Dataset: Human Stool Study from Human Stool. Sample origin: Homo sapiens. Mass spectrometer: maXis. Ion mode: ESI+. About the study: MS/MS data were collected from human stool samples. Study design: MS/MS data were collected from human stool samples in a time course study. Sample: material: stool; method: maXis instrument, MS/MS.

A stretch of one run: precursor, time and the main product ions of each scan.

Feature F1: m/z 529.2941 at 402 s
133.080: 100.0, 102.064: 82.7
177.103: 79.0, 146.086: 50.4
196.077: 40.4, 166.081: 36.3
124.074: 35.9, 174.063: 35.9
277.081: 26.1, 131.056: 25.8

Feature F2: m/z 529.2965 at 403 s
133.081: 100.0, 102.064: 52.1
124.076: 45.4, 177.105: 40.3
144.071: 27.3, 174.066: 22.7
152.053: 20.7, 146.086: 20.6
155.093: 18.4, 221.127: 16.8

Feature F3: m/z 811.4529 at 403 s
133.081: 100.0, 177.105: 91.8
124.076: 57.7, 221.129: 41.8
144.071: 30.3, 146.088: 28.1
166.081: 25.8, 102.064: 24.7
232.119: 23.2, 155.091: 20.8

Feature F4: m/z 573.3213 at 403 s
133.080: 100.0, 177.105: 62.9
102.064: 42.7, 146.088: 42.3
124.076: 38.8, 137.056: 22.8
144.069: 22.7, 221.128: 14.0
146.062: 12.5, 89.055: 12.1

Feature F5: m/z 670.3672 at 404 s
133.079: 100.0, 177.102: 99.1
144.069: 70.8, 102.063: 61.2
124.075: 57.3, 146.085: 44.0
188.092: 26.7, 221.126: 26.0
232.115: 26.0, 168.098: 20.7

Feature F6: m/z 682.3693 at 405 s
133.079: 100.0, 177.102: 71.3
144.069: 58.9, 102.063: 56.3
146.086: 46.1, 124.075: 41.0
166.082: 38.9, 221.124: 28.6
168.097: 27.4, 155.090: 20.0

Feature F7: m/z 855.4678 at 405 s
133.077: 100.0, 177.102: 57.2
102.063: 55.9, 124.076: 47.5
144.069: 47.1, 146.086: 35.8
168.098: 33.5, 131.050: 28.4
182.053: 26.6, 221.121: 24.7

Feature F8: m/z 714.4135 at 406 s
133.084: 100.0, 144.074: 66.3
146.091: 63.5, 177.109: 49.1
124.077: 42.6, 102.064: 41.3
188.099: 32.0, 166.086: 20.4
221.139: 18.5, 168.104: 17.0

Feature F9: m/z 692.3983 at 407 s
133.083: 100.0, 102.066: 66.8
177.108: 61.2, 144.073: 28.7
124.079: 28.1, 168.100: 27.0
155.095: 26.8, 146.090: 26.6
175.093: 25.9, 178.111: 20.9

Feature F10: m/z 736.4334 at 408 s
133.085: 100.0, 177.110: 40.0
124.079: 33.1, 221.135: 30.7
210.119: 27.1, 199.126: 25.7
131.067: 24.3, 146.092: 23.8
166.088: 21.9, 405.192: 21.7

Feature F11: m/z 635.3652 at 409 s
133.083: 100.0, 177.107: 56.2
102.065: 35.0, 144.074: 32.0
146.087: 31.0, 124.078: 26.1
168.099: 25.3, 232.121: 17.6
221.128: 15.6, 166.086: 14.7

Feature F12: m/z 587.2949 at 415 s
133.087: 100.0, 102.071: 53.0
299.140: 48.9, 124.082: 46.6
587.289: 44.7, 177.114: 33.5
146.092: 31.6, 300.145: 27.3
294.104: 26.4, 265.145: 24.0

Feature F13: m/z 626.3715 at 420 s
133.085: 100.0, 177.110: 62.9
102.066: 57.9, 124.078: 56.6
146.093: 44.3, 144.075: 32.5
166.088: 31.7, 210.109: 26.5
314.148: 22.8, 178.115: 22.3

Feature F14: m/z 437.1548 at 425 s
207.095: 100.0, 180.085: 42.1
206.086: 28.5, 235.101: 27.2
190.067: 21.7, 178.078: 18.9
208.096: 13.3, 192.071: 8.9
191.072: 8.6, 153.072: 8.2

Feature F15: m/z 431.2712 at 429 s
431.270: 100.0, 303.154: 12.9
129.069: 11.4, 119.088: 10.1
276.136: 10.1, 147.113: 10.0
184.093: 9.7, 100.024: 8.9
255.210: 8.8, 395.321: 8.2

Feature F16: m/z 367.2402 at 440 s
177.052: 100.0, 145.029: 90.9
225.094: 29.6, 285.109: 27.3
350.277: 16.6, 324.202: 16.0
146.034: 15.2, 367.245: 15.1
105.072: 12.6, 149.060: 12.6

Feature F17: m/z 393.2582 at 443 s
393.256: 100.0, 215.179: 33.4
159.115: 28.5, 327.268: 24.5
373.270: 24.3, 199.146: 22.9
213.165: 21.9, 216.175: 21.9
309.251: 19.5, 243.171: 17.5

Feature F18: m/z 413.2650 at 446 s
413.263: 100.0, 342.169: 11.5
194.117: 10.0, 265.089: 9.9
227.139: 9.6, 161.135: 9.2
299.049: 9.2, 135.049: 8.8
165.065: 8.6, 243.216: 8.6

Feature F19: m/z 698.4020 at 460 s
413.262: 100.0, 308.123: 34.0
414.265: 21.2, 286.144: 12.0
102.070: 11.4, 133.087: 10.9
309.194: 10.5, 433.331: 10.4
563.268: 8.9, 415.280: 8.1

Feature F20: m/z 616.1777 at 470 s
616.177: 100.0, 557.165: 70.8
413.264: 29.7, 122.072: 27.1
333.201: 25.4, 373.279: 23.9
428.183: 23.4, 177.054: 23.2
453.247: 21.7, 432.182: 20.8

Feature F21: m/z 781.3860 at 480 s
411.247: 100.0, 391.111: 77.9
369.129: 59.3, 413.262: 44.8
285.109: 32.0, 177.052: 31.0
412.251: 23.0, 392.116: 19.7
373.269: 17.4, 355.262: 16.5

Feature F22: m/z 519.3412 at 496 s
141.064: 100.0, 519.337: 63.6
417.311: 36.6, 517.379: 36.4
517.342: 35.9, 385.065: 27.0
517.170: 22.6, 121.104: 22.4
449.257: 21.7, 147.118: 18.9

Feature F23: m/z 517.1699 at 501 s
517.172: 100.0, 431.252: 16.8
450.258: 16.2, 141.067: 15.1
515.343: 12.4, 415.277: 12.3
56.986: 11.4, 249.048: 10.3
406.064: 9.9, 467.269: 9.9

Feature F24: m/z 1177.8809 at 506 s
357.277: 100.0, 358.281: 32.8
375.287: 14.2, 785.587: 10.6
339.266: 8.6, 786.597: 5.7
359.283: 5.4, 376.290: 4.2
195.135: 2.2, 243.209: 2.2

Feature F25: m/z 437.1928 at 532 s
437.193: 100.0, 303.117: 19.2
299.257: 17.3, 435.273: 11.4
98.984: 6.5, 331.221: 6.2
203.177: 5.9, 282.273: 5.6
402.307: 5.6, 105.075: 5.1

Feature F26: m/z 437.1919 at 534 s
437.192: 100.0, 435.275: 18.9
233.152: 11.0, 352.252: 10.3
107.086: 9.8, 169.000: 9.8
165.089: 9.5, 299.250: 9.5
303.118: 9.5, 189.158: 8.7

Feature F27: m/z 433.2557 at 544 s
433.256: 100.0, 373.233: 15.6
355.226: 13.4, 332.223: 12.3
331.219: 11.2, 250.157: 9.6
133.058: 9.0, 321.150: 8.7
95.014: 7.4, 257.227: 6.9

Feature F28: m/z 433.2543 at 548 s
433.257: 100.0, 373.235: 25.2
119.086: 16.6, 135.122: 16.1
374.237: 15.8, 303.228: 14.3
149.102: 13.5, 331.229: 12.9
288.135: 12.7, 431.238: 12.6

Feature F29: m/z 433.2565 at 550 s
433.257: 100.0, 331.219: 27.8
187.155: 13.4, 165.091: 12.3
159.116: 11.4, 119.084: 10.9
288.195: 10.1, 273.220: 9.6
332.220: 9.6, 135.079: 9.1

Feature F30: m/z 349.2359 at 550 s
349.232: 100.0, 331.306: 14.1
147.118: 13.5, 184.081: 10.2
347.224: 9.3, 95.088: 8.3
347.324: 8.2, 105.069: 8.0
110.016: 7.9, 291.169: 7.6

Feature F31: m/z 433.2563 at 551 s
433.257: 100.0, 159.116: 16.5
145.104: 12.0, 331.231: 10.6
371.202: 10.6, 149.095: 10.5
215.179: 9.8, 321.155: 9.1
142.084: 8.9, 355.225: 8.5

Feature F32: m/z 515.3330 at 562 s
515.340: 100.0, 497.320: 41.0
229.125: 24.4, 144.078: 23.5
243.146: 19.0, 246.177: 17.3
401.203: 16.9, 75.953: 16.7
140.069: 16.5, 213.161: 16.5

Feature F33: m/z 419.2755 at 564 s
419.273: 100.0, 417.260: 35.9
359.255: 22.7, 329.195: 15.1
119.088: 14.9, 161.153: 13.7
191.101: 13.1, 209.083: 12.9
107.050: 12.6, 156.101: 12.2

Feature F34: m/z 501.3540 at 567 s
501.353: 100.0, 499.373: 30.8
178.089: 11.7, 293.210: 11.5
190.168: 10.1, 443.249: 9.8
153.054: 9.1, 177.164: 8.1
324.193: 8.0, 187.153: 7.8

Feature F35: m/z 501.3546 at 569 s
501.357: 100.0, 499.368: 15.8
184.074: 14.2, 187.108: 14.2
187.149: 13.0, 294.107: 13.0
259.166: 11.9, 290.041: 11.2
274.223: 10.6, 178.085: 10.3

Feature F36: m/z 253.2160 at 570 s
196.101: 100.0, 189.091: 48.2
226.109: 42.0, 191.110: 40.8
205.101: 40.3, 188.084: 32.4
169.077: 28.6, 203.106: 28.6
217.109: 23.6, 163.145: 21.0

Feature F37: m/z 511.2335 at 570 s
511.234: 100.0, 184.076: 11.9
452.216: 9.6, 493.270: 8.3
98.984: 6.9, 338.271: 6.3
453.225: 5.1, 147.115: 4.9
475.251: 4.8, 309.172: 4.3

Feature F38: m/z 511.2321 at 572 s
511.236: 100.0, 184.073: 11.7
493.263: 11.1, 451.202: 7.8
237.087: 7.1, 231.133: 7.0
452.216: 5.8, 475.265: 5.6
184.137: 5.3, 142.033: 4.9

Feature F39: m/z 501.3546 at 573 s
501.353: 100.0, 499.368: 8.8
141.093: 4.5, 483.360: 4.3
193.157: 4.0, 393.908: 3.8
177.021: 3.7, 419.773: 3.7
499.127: 3.7, 130.060: 3.7

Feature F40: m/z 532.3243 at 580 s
372.252: 100.0, 354.243: 32.2
373.253: 31.5, 242.119: 24.0
166.055: 14.6, 495.344: 13.4
326.246: 9.6, 150.055: 9.5
135.114: 8.6, 107.084: 8.1

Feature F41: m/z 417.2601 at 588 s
417.258: 100.0, 415.240: 24.1
161.131: 20.0, 215.181: 19.7
159.122: 18.8, 341.279: 17.5
135.117: 17.3, 137.061: 15.4
173.142: 14.8, 159.086: 13.7

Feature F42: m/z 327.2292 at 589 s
327.228: 100.0, 325.216: 14.4
155.104: 14.3, 149.132: 12.7
211.146: 11.0, 234.222: 9.5
238.114: 9.4, 163.117: 8.9
119.082: 8.7, 225.176: 8.7

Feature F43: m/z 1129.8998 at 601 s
359.295: 100.0, 360.297: 24.5
341.284: 15.6, 342.287: 5.9
323.272: 5.8, 149.133: 4.7
263.199: 4.5, 195.140: 4.4
245.226: 4.2, 191.180: 3.9

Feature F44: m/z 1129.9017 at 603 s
359.294: 100.0, 360.296: 27.0
341.283: 15.6, 163.148: 9.2
323.272: 6.9, 249.183: 5.3
245.229: 4.9, 149.134: 4.2
361.297: 3.9, 155.101: 3.7

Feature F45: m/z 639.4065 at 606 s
639.406: 100.0, 363.212: 47.5
364.217: 16.0, 341.205: 11.2
319.219: 10.8, 345.239: 9.6
307.226: 9.3, 308.225: 8.1
349.233: 8.0, 343.221: 6.5

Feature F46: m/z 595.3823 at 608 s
595.382: 100.0, 319.224: 63.7
301.140: 23.4, 317.204: 7.5
307.221: 7.1, 327.236: 6.3
279.266: 5.6, 293.204: 5.5
300.143: 5.5, 281.074: 5.3

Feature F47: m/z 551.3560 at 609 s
551.357: 100.0, 509.253: 11.8
525.287: 10.3, 526.297: 8.2
301.142: 7.3, 287.154: 6.0
524.246: 5.7, 177.162: 5.6
421.201: 5.5, 465.224: 5.4

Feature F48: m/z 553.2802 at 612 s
553.280: 100.0, 551.355: 27.1
525.283: 9.3, 509.252: 7.2
481.254: 6.4, 526.290: 5.7
510.253: 4.9, 421.202: 3.3
551.258: 3.1, 524.226: 3.0

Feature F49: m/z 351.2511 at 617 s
351.250: 100.0, 181.102: 15.1
165.128: 14.2, 133.099: 13.4
335.241: 11.5, 182.109: 11.0
177.162: 10.9, 349.275: 10.9
197.130: 10.4, 293.140: 10.2

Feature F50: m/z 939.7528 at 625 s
639.487: 100.0, 640.490: 40.7
357.232: 38.8, 339.221: 19.2
375.242: 14.1, 641.492: 10.6
358.234: 8.4, 340.222: 3.8
376.245: 2.5, 642.496: 2.5

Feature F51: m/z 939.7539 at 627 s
639.487: 100.0, 640.491: 38.7
357.232: 37.3, 339.221: 22.0
375.241: 14.8, 641.493: 11.3
358.234: 9.1, 340.224: 5.5
376.245: 3.7

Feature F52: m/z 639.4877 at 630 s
339.221: 100.0, 357.231: 90.5
337.272: 72.2, 323.255: 42.2
375.240: 37.7, 639.483: 31.3
321.212: 27.2, 358.233: 24.0
343.227: 19.6, 338.275: 19.6

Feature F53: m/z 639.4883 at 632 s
339.221: 100.0, 357.231: 95.1
337.272: 79.0, 321.213: 55.8
375.241: 45.3, 358.235: 40.4
340.223: 34.2, 323.256: 33.8
639.488: 27.2, 323.293: 20.1

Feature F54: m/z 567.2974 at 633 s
567.298: 100.0, 508.279: 4.4
537.250: 3.0, 265.171: 1.9
552.268: 1.8, 323.255: 1.7
565.374: 1.7, 489.304: 1.5
554.266: 1.4, 565.245: 1.4

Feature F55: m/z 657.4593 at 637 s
359.254: 100.0, 355.192: 97.8
337.180: 74.4, 321.240: 54.9
336.175: 41.3, 356.194: 40.5
339.181: 35.9, 299.114: 32.0
271.086: 23.3, 341.177: 23.0

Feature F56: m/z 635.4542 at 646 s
355.215: 100.0, 337.208: 98.4
321.238: 74.2, 373.226: 43.0
635.454: 31.9, 356.220: 22.7
299.257: 18.0, 141.129: 14.5
281.250: 14.2, 338.207: 12.4

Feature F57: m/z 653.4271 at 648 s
371.187: 100.0, 373.188: 78.0
353.176: 61.5, 271.082: 37.0
653.427: 35.9, 355.178: 35.6
215.056: 30.2, 372.190: 28.6
299.114: 24.9, 391.199: 24.1

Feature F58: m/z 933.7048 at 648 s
635.455: 100.0, 636.457: 35.5
355.214: 23.4, 637.460: 13.3
373.225: 9.8, 337.204: 9.4
356.218: 5.5, 343.220: 3.2
338.209: 2.5, 374.228: 2.1

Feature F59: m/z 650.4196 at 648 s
371.187: 100.0, 353.176: 47.3
373.189: 40.2, 352.170: 28.4
372.190: 23.0, 355.177: 18.9
215.057: 18.8, 271.084: 18.7
370.190: 15.3, 321.237: 14.7

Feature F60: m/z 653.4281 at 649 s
371.187: 100.0, 373.187: 63.2
353.176: 37.7, 215.056: 28.4
271.084: 28.2, 355.176: 26.1
372.191: 25.5, 375.184: 21.1
374.190: 17.9, 653.428: 17.5

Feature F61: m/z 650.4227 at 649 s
371.188: 100.0, 373.187: 40.5
352.170: 34.4, 353.175: 32.0
370.190: 28.2, 321.240: 26.2
350.154: 25.0, 372.190: 21.2
355.177: 20.0, 334.158: 16.3

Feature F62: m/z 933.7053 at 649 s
635.455: 100.0, 636.458: 40.3
355.215: 29.8, 337.205: 13.2
373.225: 13.1, 637.462: 10.2
356.219: 5.4, 338.208: 3.2
343.222: 2.2, 374.230: 2.0

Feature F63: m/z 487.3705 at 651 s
355.214: 100.0, 337.204: 51.8
373.227: 31.7, 485.359: 28.6
338.203: 26.0, 356.220: 24.1
374.225: 14.2, 321.276: 13.5
484.344: 12.2, 188.073: 12.0

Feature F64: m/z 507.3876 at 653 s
358.265: 100.0, 355.215: 88.7
198.129: 56.5, 373.227: 54.1
356.218: 49.4, 321.240: 46.4
337.204: 42.4, 189.123: 29.2
377.229: 28.7, 374.228: 28.2

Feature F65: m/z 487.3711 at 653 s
355.215: 100.0, 337.204: 73.8
373.226: 52.0, 485.360: 48.7
321.276: 20.1, 356.219: 19.0
375.247: 14.8, 175.149: 14.6
337.268: 13.4, 338.211: 13.3

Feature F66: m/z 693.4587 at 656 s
371.187: 100.0, 395.208: 75.4
370.179: 59.7, 321.235: 56.6
373.191: 47.2, 388.186: 46.6
299.254: 41.7, 322.243: 40.5
392.243: 40.1, 391.249: 33.3

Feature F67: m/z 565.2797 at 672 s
565.280: 100.0, 506.269: 10.6
131.071: 5.6, 375.243: 5.5
563.358: 5.2, 507.281: 5.1
299.170: 5.1, 383.725: 5.0
240.028: 4.9, 306.107: 4.9

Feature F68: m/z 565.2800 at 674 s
565.281: 100.0, 506.265: 8.6
165.091: 8.4, 237.152: 7.8
507.291: 7.5, 563.336: 6.2
346.038: 6.0, 147.105: 5.9
287.207: 5.8, 151.076: 5.5

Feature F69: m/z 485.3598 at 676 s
485.361: 100.0, 483.392: 7.0
483.346: 6.9, 280.257: 5.5
440.337: 5.5, 155.016: 5.3
343.218: 5.3, 322.271: 5.2
72.063: 4.9, 186.060: 4.9

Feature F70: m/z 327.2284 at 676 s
327.228: 100.0, 325.214: 32.1
277.260: 16.1, 285.171: 13.6
163.145: 13.0, 80.884: 12.9
231.093: 12.6, 151.994: 11.3
116.980: 11.2, 126.103: 11.2

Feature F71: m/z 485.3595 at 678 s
485.361: 100.0, 155.013: 13.0
321.282: 12.1, 482.362: 11.5
322.285: 11.0, 297.183: 10.8
223.176: 10.5, 358.148: 10.2
258.248: 9.9, 483.311: 9.7

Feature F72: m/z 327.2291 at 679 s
327.227: 100.0, 309.204: 13.2
109.102: 11.3, 189.021: 8.8
184.164: 8.2, 173.006: 8.0
325.216: 7.7, 285.177: 7.3
279.219: 7.2, 122.060: 7.1

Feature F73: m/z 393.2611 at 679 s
393.260: 100.0, 303.186: 22.2
333.236: 18.3, 174.989: 16.6
349.249: 14.7, 135.121: 14.1
136.113: 11.5, 252.811: 11.2
197.058: 10.8, 139.877: 10.6

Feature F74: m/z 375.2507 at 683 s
375.249: 100.0, 166.091: 21.9
147.114: 19.8, 317.180: 17.0
229.067: 15.7, 315.215: 14.6
95.088: 14.2, 165.004: 14.2
194.045: 13.4, 121.972: 13.0

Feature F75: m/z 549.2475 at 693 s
549.249: 100.0, 521.252: 35.8
522.253: 11.8, 494.259: 10.4
493.264: 10.3, 523.261: 8.1
311.192: 7.5, 433.202: 6.9
509.253: 6.1, 524.264: 5.6

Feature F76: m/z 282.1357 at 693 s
222.113: 100.0, 252.126: 57.5
215.106: 39.7, 229.122: 29.0
207.091: 25.8, 214.097: 25.2
231.118: 24.0, 223.121: 19.2
216.114: 18.3, 208.099: 16.4

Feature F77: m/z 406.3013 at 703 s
406.302: 100.0, 169.027: 70.8
303.729: 41.1, 109.112: 37.4
203.097: 32.9, 125.129: 32.0
222.114: 31.5, 303.843: 31.5
112.964: 31.0, 367.290: 31.0

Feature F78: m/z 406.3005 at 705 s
406.298: 100.0, 113.002: 66.8
169.026: 46.8, 284.311: 33.2
295.079: 30.8, 282.190: 29.6
252.124: 29.2, 137.049: 28.0
142.155: 28.0, 140.996: 27.6

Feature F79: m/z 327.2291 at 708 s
327.226: 100.0, 325.215: 20.8
153.131: 13.8, 123.114: 13.3
133.101: 13.0, 230.879: 12.0
139.116: 11.0, 127.076: 10.7
147.122: 10.6, 148.122: 10.3

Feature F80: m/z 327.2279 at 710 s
327.228: 100.0, 135.120: 29.7
109.103: 23.8, 325.214: 22.8
194.879: 15.6, 117.068: 14.5
167.142: 14.5, 173.133: 14.5
207.139: 11.6, 137.100: 10.8

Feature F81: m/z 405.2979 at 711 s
405.297: 100.0, 403.281: 9.7
201.768: 7.4, 264.191: 7.0
173.103: 7.0, 291.240: 7.0
159.118: 6.7, 134.998: 6.4
403.653: 6.4, 192.081: 6.3

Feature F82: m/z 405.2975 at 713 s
405.296: 100.0, 403.282: 87.5
337.206: 12.4, 343.255: 10.7
199.027: 8.8, 403.343: 6.3
273.065: 5.7, 217.042: 5.3
242.133: 5.1, 306.952: 5.0

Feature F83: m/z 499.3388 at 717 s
499.338: 100.0, 155.012: 48.3
419.114: 13.6, 237.964: 12.4
120.085: 12.2, 218.103: 12.2
224.059: 12.2, 429.361: 12.2
128.960: 12.1, 201.963: 12.1

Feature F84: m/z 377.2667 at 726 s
377.267: 100.0, 113.059: 33.5
334.169: 18.2, 170.994: 15.7
187.005: 13.8, 185.012: 13.6
335.159: 13.6, 199.000: 13.2
174.987: 13.0, 295.261: 11.9

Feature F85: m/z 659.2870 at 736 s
659.286: 100.0, 301.141: 7.9
381.299: 7.5, 335.252: 5.8
582.244: 5.8, 640.321: 4.8
583.247: 4.1, 333.025: 3.8
245.157: 3.8, 391.167: 3.5

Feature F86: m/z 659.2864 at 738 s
659.286: 100.0, 301.140: 12.0
335.258: 9.4, 241.049: 7.5
639.304: 6.4, 302.137: 6.3
377.260: 5.2, 637.300: 5.1
343.220: 4.9, 344.218: 4.9

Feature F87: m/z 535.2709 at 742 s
535.270: 100.0, 476.262: 5.8
507.275: 4.1, 463.284: 3.1
477.258: 3.0, 447.212: 2.1
508.280: 2.0, 506.231: 1.6
520.246: 1.6, 413.091: 1.4

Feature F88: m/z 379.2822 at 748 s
379.280: 100.0, 113.059: 12.1
189.011: 7.8, 213.118: 7.7
298.792: 5.8, 95.062: 5.6
126.986: 5.6, 193.051: 5.5
197.063: 5.1, 149.098: 5.1

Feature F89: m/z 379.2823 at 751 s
379.280: 100.0, 131.001: 42.6
185.011: 42.0, 174.990: 24.3
191.003: 24.1, 189.006: 23.8
156.980: 21.4, 153.022: 19.0
155.007: 17.7, 185.045: 15.3

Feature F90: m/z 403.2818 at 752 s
137.061: 100.0, 177.091: 21.9
152.078: 15.0, 192.111: 13.5
117.960: 12.8, 403.283: 12.2
178.094: 10.3, 191.009: 9.5
138.065: 9.4, 109.065: 9.0

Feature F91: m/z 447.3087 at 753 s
447.309: 100.0, 165.090: 18.7
151.074: 18.3, 387.287: 10.5
149.097: 8.4, 388.294: 7.4
191.103: 6.3, 139.107: 5.9
444.465: 5.5, 177.089: 5.4

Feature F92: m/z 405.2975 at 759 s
405.297: 100.0, 360.323: 11.9
138.061: 5.5, 215.183: 5.4
204.186: 5.3, 403.277: 5.0
107.088: 4.5, 246.137: 4.0
192.136: 3.9, 229.025: 3.5

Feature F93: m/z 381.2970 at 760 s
189.007: 100.0, 174.990: 88.5
170.995: 85.9, 185.011: 83.1
199.025: 70.9, 131.000: 68.4
191.002: 52.8, 143.001: 48.7
184.986: 45.3, 187.006: 43.3

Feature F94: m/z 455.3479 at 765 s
455.345: 100.0, 305.281: 63.7
165.091: 45.1, 121.101: 19.6
213.084: 17.8, 306.280: 17.8
172.049: 17.5, 203.102: 16.4
341.369: 16.4, 216.155: 14.8

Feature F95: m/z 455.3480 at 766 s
455.348: 100.0, 165.090: 84.5
305.278: 54.8, 172.049: 51.4
177.096: 34.8, 205.123: 22.8
213.094: 22.8, 132.046: 18.3
135.120: 17.5, 107.971: 17.3

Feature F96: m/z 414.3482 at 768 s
151.076: 100.0, 191.108: 35.1
152.078: 9.4, 177.088: 8.0
192.111: 7.6, 205.121: 7.1
165.089: 6.6, 123.081: 6.1
255.213: 5.5, 269.103: 5.4

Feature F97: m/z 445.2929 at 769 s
445.292: 100.0, 385.269: 30.8
165.092: 23.4, 203.108: 19.3
151.073: 15.7, 386.302: 15.0
205.123: 12.9, 173.098: 12.7
443.220: 11.9, 155.089: 11.3

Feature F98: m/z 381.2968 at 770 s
189.005: 100.0, 199.025: 65.5
185.012: 63.5, 198.999: 55.3
170.995: 46.9, 213.036: 29.0
174.992: 28.8, 132.997: 27.0
150.981: 27.0, 167.039: 24.6

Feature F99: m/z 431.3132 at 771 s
151.076: 100.0, 431.313: 50.1
191.108: 46.8, 414.348: 45.4
150.069: 38.6, 415.355: 34.0
152.081: 21.4, 177.089: 15.8
188.114: 14.5, 414.447: 12.3

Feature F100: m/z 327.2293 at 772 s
327.228: 100.0, 220.870: 30.6
204.859: 27.3, 243.887: 21.5
215.886: 21.0, 233.898: 19.0
261.895: 18.9, 230.863: 15.1
244.123: 13.3, 260.126: 13.3

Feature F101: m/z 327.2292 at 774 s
327.229: 100.0, 256.890: 12.3
235.901: 11.4, 238.874: 10.4
245.878: 9.2, 233.902: 9.0
247.872: 8.9, 325.167: 8.5
261.891: 8.3, 109.102: 8.1

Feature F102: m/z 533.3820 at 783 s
407.313: 100.0, 408.314: 25.7
533.382: 21.9, 389.301: 12.2
184.882: 11.5, 334.990: 11.4
421.285: 7.7, 531.240: 7.4
241.123: 7.3, 126.970: 7.2

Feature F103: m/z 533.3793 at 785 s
407.311: 100.0, 408.313: 29.6
533.380: 22.2, 409.319: 10.9
377.076: 10.4, 395.088: 8.0
531.380: 6.6, 265.077: 6.2
402.168: 5.7, 407.383: 5.7

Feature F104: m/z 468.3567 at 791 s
468.358: 100.0, 186.065: 36.1
465.388: 8.4, 343.197: 8.0
305.284: 7.8, 466.541: 6.2
265.096: 5.9, 306.285: 5.6
361.204: 5.4, 465.323: 5.3

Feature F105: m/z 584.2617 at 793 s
299.139: 100.0, 286.131: 28.8
300.143: 20.9, 297.125: 9.7
301.150: 6.2, 584.258: 6.1
227.116: 5.2, 271.142: 4.3
287.136: 4.1, 269.107: 4.0

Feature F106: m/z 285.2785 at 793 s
201.054: 100.0, 107.083: 76.5
192.879: 70.1, 212.877: 69.0
137.100: 62.6, 135.078: 59.9
163.145: 58.8, 233.899: 58.8
161.130: 56.2, 202.857: 56.2

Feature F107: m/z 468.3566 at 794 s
468.356: 100.0, 186.064: 28.1
305.283: 20.2, 160.990: 14.7
160.073: 14.2, 361.205: 13.1
141.958: 9.8, 153.123: 9.8
198.063: 9.4, 187.003: 8.9

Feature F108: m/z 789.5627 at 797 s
789.561: 100.0, 397.268: 8.4
415.284: 6.5, 358.273: 5.6
416.291: 3.4, 787.544: 3.1
184.072: 2.7, 359.291: 2.7
203.153: 2.0, 599.390: 1.9

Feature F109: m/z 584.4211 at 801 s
299.139: 100.0, 300.141: 30.1
160.087: 27.2, 286.132: 23.9
301.154: 22.3, 288.144: 18.6
287.132: 11.2, 157.101: 11.0
145.100: 10.2, 159.116: 10.1

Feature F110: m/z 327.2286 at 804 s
327.228: 100.0, 256.262: 20.2
235.896: 20.1, 284.297: 20.1
233.898: 17.6, 325.212: 15.0
217.886: 13.3, 215.887: 12.6
194.874: 12.3, 245.895: 11.9

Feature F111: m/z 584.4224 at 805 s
299.139: 100.0, 301.155: 24.9
160.090: 23.6, 300.145: 21.0
286.132: 16.2, 158.107: 12.9
159.119: 12.5, 183.118: 11.6
271.111: 11.1, 157.106: 11.0

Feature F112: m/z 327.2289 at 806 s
327.229: 100.0, 325.216: 21.4
284.290: 20.4, 192.876: 19.0
261.891: 17.4, 285.289: 17.4
215.890: 15.4, 256.267: 15.4
243.890: 14.9, 233.896: 14.3

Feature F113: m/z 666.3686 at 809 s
621.307: 100.0, 509.188: 49.3
622.309: 42.4, 433.157: 34.2
565.251: 31.7, 271.207: 30.8
453.126: 21.9, 297.130: 21.8
664.602: 21.5, 335.181: 19.8

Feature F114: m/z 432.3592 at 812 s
191.107: 100.0, 151.076: 38.4
164.084: 31.4, 189.091: 26.9
152.083: 23.3, 192.109: 17.8
95.088: 10.7, 178.095: 9.0
135.080: 8.1, 149.023: 7.9

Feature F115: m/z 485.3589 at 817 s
485.358: 100.0, 137.060: 12.2
483.357: 11.3, 483.464: 9.2
240.013: 9.1, 104.012: 8.7
163.158: 8.0, 482.471: 8.0
121.102: 7.7, 195.176: 7.6

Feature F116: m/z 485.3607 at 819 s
485.359: 100.0, 483.347: 8.3
151.115: 5.1, 342.233: 4.6
306.281: 4.2, 122.038: 3.9
416.217: 3.8, 283.223: 3.7
145.099: 3.6, 137.061: 3.6

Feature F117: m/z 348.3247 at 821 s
348.327: 100.0, 112.078: 16.8
179.140: 13.9, 215.875: 11.7
320.329: 11.7, 201.160: 10.9
182.114: 10.6, 164.109: 10.3
107.961: 10.0, 185.023: 9.3

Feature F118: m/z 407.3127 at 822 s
407.311: 100.0, 161.132: 16.3
319.257: 15.8, 149.020: 14.4
177.095: 13.4, 405.179: 13.4
182.082: 12.3, 147.115: 12.1
348.300: 11.4, 303.102: 11.2
